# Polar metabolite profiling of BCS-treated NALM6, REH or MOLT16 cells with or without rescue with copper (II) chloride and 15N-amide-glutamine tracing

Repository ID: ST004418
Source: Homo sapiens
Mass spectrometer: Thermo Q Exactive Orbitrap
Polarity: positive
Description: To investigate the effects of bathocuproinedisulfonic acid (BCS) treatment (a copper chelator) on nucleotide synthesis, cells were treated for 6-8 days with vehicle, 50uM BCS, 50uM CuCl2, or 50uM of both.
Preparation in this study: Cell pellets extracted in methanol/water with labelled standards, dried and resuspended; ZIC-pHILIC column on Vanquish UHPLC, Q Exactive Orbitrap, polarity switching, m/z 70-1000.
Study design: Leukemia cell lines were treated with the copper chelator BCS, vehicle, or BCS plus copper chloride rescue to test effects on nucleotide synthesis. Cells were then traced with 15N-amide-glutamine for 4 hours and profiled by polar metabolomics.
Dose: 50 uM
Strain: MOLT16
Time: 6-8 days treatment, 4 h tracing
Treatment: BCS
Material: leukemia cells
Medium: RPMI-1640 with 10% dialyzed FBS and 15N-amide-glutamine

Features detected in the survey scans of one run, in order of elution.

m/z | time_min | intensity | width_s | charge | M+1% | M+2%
123.075 | 8.85 | 1.1e5 | 16 | - | - | -
130.063 | 8.87 | 1.0e6 | 15 | - | - | -
94.062 | 8.87 | 9.8e5 | 7 | - | - | -
111.067 | 8.87 | 9.1e5 | 9 | - | - | -
72.068 | 8.87 | 7.8e5 | 15 | - | - | -
97.064 | 8.87 | 7.6e5 | 13 | - | - | -
98.074 | 8.87 | 4.3e5 | 7 | - | - | -
96.056 | 8.87 | 4.2e5 | 15 | - | - | -
129.066 | 8.87 | 3.0e5 | 25 | - | - | -
124.096 | 8.87 | 2.6e5 | 13 | - | - | -
258.135 | 8.87 | 2.1e5 | 12 | - | - | -
82.053 | 8.87 | 2.1e5 | 10 | - | - | -
190.050 | 8.87 | 1.8e5 | 65 | - | - | -
200.184 | 8.87 | 1.4e5 | 44 | - | - | -
138.086 | 8.87 | 1.3e5 | 28 | - | - | -
199.119 | 8.87 | 1.2e5 | 15 | - | - | -
123.079 | 8.90 | 1.0e6 | 9 | - | - | -
114.066 | 8.90 | 7.5e5 | 9 | - | - | -
99.068 | 8.90 | 7.4e5 | 7 | - | - | -
112.051 | 8.90 | 4.8e5 | 13 | - | - | -
70.065 | 8.90 | 2.1e5 | 22 | - | - | -
157.109 | 8.90 | 1.6e5 | 27 | - | - | -
208.156 | 8.90 | 1.6e5 | 22 | - | - | -
165.030 | 8.90 | 1.3e5 | 9 | - | - | -
286.053 | 8.90 | 1.1e5 | 15 | - | - | -
246.060 | 8.90 | 1.0e5 | 15 | - | - | -
193.145 | 8.90 | 1.0e5 | 10 | - | - | -
135.081 | 8.92 | 4.2e5 | 12 | - | - | -
420.318 | 8.92 | 2.2e5 | 10 | - | - | -
395.014 | 8.92 | 2.1e5 | 16 | - | - | -
211.019 | 8.92 | 2.1e5 | 15 | - | - | -
667.133 | 8.92 | 1.9e5 | 10 | - | - | -
327.007 | 8.92 | 1.7e5 | 13 | - | - | -
452.090 | 8.92 | 1.1e5 | 12 | - | - | -
216.124 | 8.92 | 8.9e4 | 10 | - | - | -
209.103 | 8.92 | 8.7e4 | 10 | - | - | -
119.045 | 8.94 | 1.1e5 | 10 | - | - | -
125.000 | 8.97 | 5.2e5 | 4 | - | - | -
275.075 | 8.97 | 3.1e5 | 31 | - | - | -
419.081 | 8.97 | 3.1e5 | 16 | - | - | -
